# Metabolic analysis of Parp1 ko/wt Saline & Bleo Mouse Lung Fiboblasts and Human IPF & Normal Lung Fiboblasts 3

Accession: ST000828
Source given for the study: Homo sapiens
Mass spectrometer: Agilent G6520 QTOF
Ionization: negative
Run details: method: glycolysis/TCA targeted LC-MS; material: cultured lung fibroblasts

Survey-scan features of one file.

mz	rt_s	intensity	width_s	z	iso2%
258.920	1180	2.6e3	132	-	-
996.011	1190	1.6e5	4	1	5
1040.037	1190	8.7e4	4	1	5
727.993	1190	1.1e4	4	1	-
896.013	1190	6.8e3	4	-	-
827.983	1190	5.0e3	4	-	-
261.057	1190	4.7e3	5	-	-
959.994	1190	4.0e3	6	-	-
691.972	1190	3.5e3	4	-	-
1176.232	1190	2.7e3	4	1	-
984.000	1190	2.7e3	6	-	-
581.954	1190	2.3e3	4	-	-
968.000	1190	2.1e3	6	-	-
785.973	1190	1.8e3	8	-	-
978.975	1190	1.6e3	4	-	-
1046.000	1190	1.3e3	6	-	-
256.237	1190	1.2e3	20	-	-
1005.968	1190	1.1e3	22	-	-
989.019	1190	1.1e3	4	-	-
336.895	1193	1.4e3	15	-	-
174.957	1195	1.5e3	7	-	-
426.020	1196	1.6e3	14	-	-
285.099	1197	1.1e3	44	-	-
288.908	1199	2.0e3	65	-	-
959.976	1203	1.3e3	24	-	-
292.891	1204	1.2e3	85	-	-
996.011	1206	1.5e5	7	1	-
1040.037	1206	6.5e4	7	-	-
727.993	1206	1.1e4	4	1	-
896.015	1206	5.2e3	7	-	-
827.986	1206	3.9e3	7	-	-
1042.042	1206	3.6e3	6	-	-
1176.236	1206	2.9e3	3	-	-
581.956	1206	2.1e3	6	-	-
940.002	1206	1.5e3	9	-	-
174.953	1206	1.4e3	8	-	-
796.022	1206	1.1e3	12	-	-
261.056	1208	1.5e3	17	-	-
1176.228	1209	2.4e3	3	-	-
305.020	1209	1.3e3	12	-	-
174.955	1210	1.5e3	21	-	-
940.000	1215	1.3e3	6	-	-
176.044	1215	1.2e3	39	-	-
387.018	1219	1.1e3	5	-	-
996.011	1221	2.3e5	4	1	4
119.036	1221	1.9e5	6	-	-
805.985	1221	1.6e5	5	1	2
1040.037	1221	7.4e4	5	1	-
880.020	1221	2.1e4	20	1	4
983.006	1221	1.9e4	6	-	-
727.992	1221	1.5e4	4	-	-
966.997	1221	1.3e4	6	1	-
896.015	1221	7.6e3	4	1	-
827.986	1221	4.9e3	5	-	-
1176.235	1221	4.7e3	4	1	-
691.973	1221	3.8e3	6	1	29
983.995	1221	3.1e3	10	-	-
581.955	1221	2.9e3	6	-	-
305.022	1221	2.4e3	7	-	-
857.974	1221	1.8e3	35	-	-
1046.004	1221	1.7e3	9	-	-
978.974	1221	1.6e3	11	-	-
312.906	1221	1.5e3	68	-	-
223.021	1221	1.5e3	16	-	-
989.012	1221	1.2e3	14	-	-
285.100	1223	1.2e3	23	-	-
256.235	1225	1.4e3	57	-	-
174.957	1227	1.7e3	15	-	-
487.287	1227	1.3e3	9	-	-
338.988	1228	2.1e3	17	-	-
996.010	1233	1.2e5	4	1	4
727.993	1233	7.2e3	4	1	-
896.015	1233	4.1e3	4	-	-
827.985	1233	2.8e3	4	-	-
1176.234	1233	2.5e3	4	-	-
780.026	1233	1.9e3	17	-	-
940.001	1233	1.5e3	9	-	-
336.897	1238	1.6e3	135	-	-
174.954	1239	1.9e3	36	-	-
194.905	1240	2.3e3	170	-	-
209.933	1243	1.5e3	42	-	-
605.999	1246	1.4e3	10	-	-
176.045	1247	1.3e3	23	-	-
996.010	1251	1.2e5	7	1	4
727.992	1251	7.3e3	7	1	-
896.012	1251	4.2e3	8	1	-
1176.235	1251	3.2e3	7	-	-
827.986	1251	2.7e3	7	-	-
581.955	1251	1.5e3	9	-	-
345.012	1251	1.2e3	4	-	-
896.017	1254	3.5e3	5	-	-
288.906	1257	1.6e3	8	-	-
191.017	1258	2.2e3	14	-	-
233.922	1258	1.2e3	23	-	-
305.020	1259	1.2e3	12	-	-
256.236	1260	1.4e3	21	-	-
984.004	1261	2.0e3	22	-	-
248.971	1263	1.9e3	110	-	-
285.099	1264	1.3e3	70	-	-
288.908	1266	2.2e3	48	-	-
336.897	1267	1.5e3	111	-	-
996.010	1268	1.1e5	4	1	5
727.993	1268	6.8e3	4	-	-
896.015	1268	3.6e3	4	-	-
827.985	1268	2.4e3	7	-	-
581.956	1268	1.4e3	5	-	-
1177.237	1268	1.2e3	8	-	-
174.957	1269	1.7e3	8	-	-
312.908	1269	1.6e3	11	-	-
292.892	1270	1.2e3	7	-	-
193.053	1273	1.1e3	63	-	-
487.285	1280	1.4e3	24	-	-
209.934	1281	1.5e3	89	-	-
176.044	1283	1.1e3	19	-	-
996.010	1287	1.1e5	4	1	4
1040.037	1287	3.8e4	5	1	5
141.016	1287	1.2e4	5	-	-
727.991	1287	6.3e3	5	1	-
896.018	1287	3.8e3	4	1	-
1176.232	1287	2.9e3	4	1	-
959.985	1287	2.8e3	5	-	-
827.987	1287	2.4e3	7	-	-
984.001	1287	1.9e3	15	-	-
305.019	1287	1.6e3	10	-	-
581.959	1288	1.3e3	6	-	-
256.235	1288	1.2e3	17	-	-
223.018	1288	1.2e3	5	-	-
292.893	1288	1.1e3	8	-	-
174.955	1289	1.8e3	24	-	-
174.958	1300	1.4e3	9	-	-
233.924	1300	1.2e3	65	-	-
1176.230	1302	1.7e3	4	-	-
984.013	1303	1.3e3	10	-	-
208.934	1310	1.0e4	811	-	-
233.923	1310	1.2e3	78	-	-
210.931	1313	4.9e3	326	-	-
984.012	1316	1.3e3	19	-	-
285.099	1319	1.5e3	19	-	-
174.957	1325	1.9e3	12	-	-
234.921	1327	1.3e3	56	-	-
312.906	1328	1.9e3	59	-	-
1042.047	1330	1.3e3	12	-	-
285.097	1335	1.1e3	11	-	-
1031.014	1338	1.8e3	67	-	-
191.019	1339	2.4e3	141	-	-
312.908	1339	1.5e3	7	-	-
286.911	1340	3.7e3	210	-	-
258.920	1343	2.8e3	137	-	-
959.990	1343	1.7e3	23	-	-
959.977	1347	1.3e3	55	-	-
249.037	1351	2.5e3	215	-	-
128.034	1354	1.1e3	29	-	-
292.890	1356	1.2e3	35	-	-
330.917	1358	1.9e3	350	1	-
176.044	1359	1.4e3	77	-	-
288.909	1362	1.9e3	115	-	-
312.906	1364	1.6e3	26	-	-
807.989	1369	2.0e3	35	-	-
984.002	1369	1.7e3	21	-	-
209.933	1370	1.4e3	71	-	-
959.994	1371	2.2e3	7	-	-
256.235	1371	1.1e3	81	-	-
285.098	1373	1.4e3	60	-	-
193.053	1373	1.1e3	89	-	-
288.906	1376	1.4e3	6	-	-
521.981	1377	1.4e3	16	-	-
1176.234	1383	2.3e3	4	-	-
959.992	1383	1.8e3	10	-	-
305.019	1383	1.4e3	10	-	-
581.957	1383	1.2e3	4	-	-
210.931	1390	4.7e3	273	-	-
258.920	1394	3.0e3	208	-	-
288.907	1394	1.4e3	7	-	-
248.971	1397	1.4e3	129	-	-
233.922	1411	1.2e3	26	-	-
292.892	1414	1.2e3	44	-	-
983.998	1417	1.4e3	20	-	-
312.905	1425	1.4e3	11	-	-
234.922	1425	1.3e3	79	-	-
968.000	1429	1.3e3	87	-	-
288.911	1431	1.4e3	11	-	-
249.038	1435	1.9e3	5	-	-
312.909	1435	1.3e3	12	-	-
959.986	1441	1.6e3	16	-	-
176.045	1445	1.2e3	58	-	-
234.922	1445	1.2e3	31	-	-
780.026	1452	1.7e3	107	-	-
336.897	1455	1.6e3	101	-	-
312.906	1456	1.5e3	103	1	-
233.923	1457	1.3e3	52	-	-
896.015	1458	2.2e3	7	-	-
984.006	1458	1.3e3	79	-	-
157.122	1460	1.2e3	59	-	-
194.905	1463	1.9e3	94	-	-
209.933	1463	1.4e3	80	-	-
285.097	1464	1.5e3	51	-	-
155.946	1465	1.3e3	129	-	-
233.924	1466	1.4e3	75	-	-
292.890	1469	1.4e3	64	-	-
128.034	1471	1.2e3	108	-	-
959.981	1476	1.5e3	14	-	-
285.096	1477	1.2e3	13	-	-
174.955	1478	2.6e3	216	-	-
288.908	1479	1.8e3	69	-	-
336.895	1489	1.3e3	6	-	-
959.995	1491	3.8e3	10	-	-
234.920	1491	1.5e3	87	-	-
248.971	1506	1.3e3	33	-	-
330.919	1511	1.3e3	16	-	-
292.889	1524	1.3e3	49	-	-
174.956	1536	2.4e3	42	-	-
857.973	1536	1.3e3	71	-	-
234.923	1539	1.2e3	9	-	-
959.975	1539	1.2e3	14	-	-
285.098	1542	1.5e3	69	-	-
292.892	1547	1.2e3	9	-	-
285.101	1554	1.3e3	12	-	-
312.908	1554	1.2e3	10	-	-
286.911	1555	3.3e3	83	1	-
258.922	1558	2.0e3	25	-	-
191.019	1560	2.0e3	112	-	-
959.992	1568	3.0e3	5	-	-
1062.018	1569	3.7e3	58	-	-
1176.234	1569	1.6e3	12	1	-
336.897	1570	1.2e3	38	-	-
984.002	1572	1.2e3	78	-	-
780.026	1576	1.4e3	90	-	-
330.917	1579	1.4e3	78	-	-
234.922	1580	1.3e3	56	-	-
156.944	1586	1.1e3	59	-	-
288.908	1590	1.9e3	119	-	-
176.045	1591	1.5e3	117	-	-
193.053	1591	1.4e3	71	-	-
233.924	1594	1.4e3	76	-	-
896.015	1595	2.1e3	10	-	-
136.935	1598	2.9e3	294	-	-
248.043	1599	1.2e3	19	-	-
173.957	1601	2.9e3	316	-	-
235.182	1601	1.1e3	9	-	-
174.956	1602	2.6e3	80	-	-
155.946	1602	1.6e3	148	-	-
172.957	1604	2.3e4	385	-	-
292.890	1604	1.6e3	49	-	-
257.819	1606	1.3e3	17	-	-
154.946	1609	1.1e4	364	-	-
255.821	1609	1.5e3	60	-	-
343.071	1610	1.3e3	14	-	-
209.933	1611	1.4e3	126	-	-
176.044	1612	1.7e3	44	-	-
219.844	1612	1.3e3	38	-	-
470.254	1612	1.1e3	57	1	-
257.818	1616	1.3e3	46	-	-
193.051	1620	1.6e3	5	-	-
983.997	1624	1.1e3	35	-	-
235.180	1625	2.6e3	67	-	-
253.216	1625	2.0e3	27	-	-
281.247	1626	1.3e3	21	-	-
487.282	1628	2.4e3	29	1	50
265.147	1628	2.0e3	10	-	-
297.152	1628	1.4e3	27	-	-
311.168	1629	8.1e3	26	1	10
241.216	1631	4.9e3	153	1	-
249.033	1631	3.1e3	16	-	-
293.177	1631	2.0e3	21	-	-
487.284	1639	1.9e3	38	1	-
227.203	1639	1.2e3	8	-	-
984.008	1641	1.3e3	31	1	-
208.071	1643	1.4e3	64	-	-
210.931	1646	3.2e3	198	-	-
248.047	1655	1.5e3	10	-	-
248.042	1657	1.4e3	17	-	-
284.266	1658	1.1e3	51	-	-
176.044	1661	1.8e3	37	-	-
284.265	1673	1.3e3	8	-	-
271.155	1676	1.2e3	44	-	-
248.045	1678	1.6e3	17	-	-
174.955	1679	1.6e3	25	-	-
235.180	1680	2.0e3	77	-	-
274.051	1681	1.2e3	79	-	-
263.053	1683	1.4e3	83	-	-
171.137	1684	1.3e3	66	-	-
248.045	1685	1.5e3	7	-	-
780.026	1686	1.3e3	184	-	-
263.051	1702	1.2e3	14	-	-
171.138	1720	1.3e3	29	-	-
274.051	1727	1.4e3	34	-	-
176.044	1729	1.9e3	98	-	-
984.001	1731	1.5e3	95	-	-
728.996	1731	1.4e3	20	-	-
347.009	1731	1.1e3	15	-	-
248.043	1732	1.5e3	34	-	-
284.267	1736	1.3e3	72	-	-
171.103	1739	1.3e3	19	-	-
121.034	1743	1.1e3	22	-	-
258.921	1745	1.1e3	20	-	-
1031.012	1747	1.2e3	71	-	-
235.178	1749	1.2e3	18	-	-
941.000	1752	1.4e3	17	-	-
897.013	1752	1.1e3	21	-	-
807.990	1753	1.9e3	138	-	-
1042.040	1753	1.9e3	165	-	-
171.137	1753	1.6e3	30	-	-
856.979	1753	1.5e3	28	-	-
121.031	1760	1.1e3	28	-	-
116.971	1767	1.4e3	102	-	-
305.016	1771	1.2e3	3	-	-
693.972	1771	1.1e3	47	-	-
171.137	1777	1.6e3	6	-	-
281.247	1783	1.4e3	63	-	-
293.176	1784	1.4e3	82	-	-
274.049	1787	1.4e3	39	-	-
305.020	1789	1.2e3	34	-	-
728.995	1790	1.3e3	50	-	-
171.136	1804	1.6e3	46	-	-
274.051	1804	1.4e3	83	-	-
171.101	1804	1.2e3	86	-	-
248.044	1805	1.8e3	81	-	-
121.031	1809	1.1e3	39	-	-
227.200	1817	1.9e3	211	-	-
1007.997	1817	1.2e3	38	-	-
284.266	1819	1.3e3	129	-	-
132.899	1830	1.2e3	101	-	-
227.201	1832	1.4e3	21	-	-
235.181	1832	1.4e3	52	-	-
232.923	1838	1.5e3	19	-	-
256.237	1839	2.1e3	15	-	-
171.138	1840	1.6e3	12	-	-
176.044	1842	2.0e3	143	-	-
121.033	1846	1.1e3	31	-	-
208.070	1853	1.7e3	219	-	-
171.137	1854	1.7e3	50	-	-
232.924	1861	1.4e3	36	-	-
121.032	1863	1.2e3	86	-	-
284.265	1867	1.3e3	22	-	-
286.912	1870	1.3e3	24	-	-
235.180	1871	1.3e3	34	-	-
208.073	1873	1.2e3	9	-	-
248.043	1875	1.8e3	75	-	-
227.200	1876	1.5e3	41	-	-
241.219	1881	1.9e3	11	-	-
223.025	1883	1.1e3	7	-	-
284.267	1888	1.4e3	35	-	-
263.052	1888	1.4e3	12	-	-
171.135	1893	1.6e3	11	-	-
274.050	1897	1.4e3	51	-	-
232.924	1897	1.4e3	50	-	-
263.055	1898	1.6e3	20	-	-
171.102	1900	1.4e3	80	-	-
193.053	1904	2.3e3	310	-	-
235.181	1905	1.2e3	35	-	-
171.137	1907	1.7e3	74	-	-
151.054	1907	1.6e3	14	-	-
311.170	1911	1.2e3	6	1	-
253.216	1914	1.3e3	67	-	-
263.054	1918	1.6e3	10	-	-
1034.989	1921	1.5e3	383	-	-
897.019	1924	1.2e3	15	-	-
693.971	1925	1.4e3	24	-	-
311.167	1925	1.4e3	30	-	-
796.020	1925	1.4e3	20	-	-
715.972	1925	1.3e3	48	-	-
1008.000	1925	1.3e3	118	-	-
935.964	1925	1.3e3	11	-	-
999.014	1925	1.1e3	49	-	-
1046.004	1925	1.1e3	25	-	-
253.216	1927	1.2e3	43	-	-
151.050	1927	1.1e3	10	-	-
227.201	1934	1.7e3	174	-	-
258.919	1934	1.1e3	51	-	-
263.052	1936	1.7e3	121	-	-
121.034	1947	1.2e3	62	-	-
232.924	1948	1.2e3	100	-	-
311.167	1951	1.4e3	84	-	-
210.933	1959	1.4e3	8	-	-
284.264	1960	1.1e3	8	-	-
284.268	1969	1.4e3	28	-	-
274.051	1972	1.3e3	105	-	-
248.043	1975	1.8e3	129	-	-
232.926	1977	1.1e3	8	-	-
284.265	1979	1.3e3	8	-	-
208.070	1990	1.9e3	116	-	-
285.100	1992	3.0e3	380	-	-
208.072	1993	1.4e3	8	-	-
235.180	2001	1.1e3	88	-	-
253.216	2011	1.4e3	59	-	-
121.031	2011	1.2e3	29	-	-
253.216	2023	1.3e3	44	-	-
151.055	2031	1.2e3	8	-	-
121.034	2033	1.3e3	42	-	-
345.087	2033	1.2e3	100	-	-
210.931	2044	1.5e3	50	-	-
223.023	2049	1.2e3	124	-	-
258.919	2060	1.1e3	82	-	-
143.104	2062	1.2e3	7	-	-
305.020	2071	1.3e3	6	-	-
151.052	2071	1.2e3	15	-	-
796.027	2071	1.1e3	12	-	-
210.932	2073	1.4e3	25	-	-
176.042	2078	1.5e3	9	-	-
274.049	2088	1.7e3	25	-	-
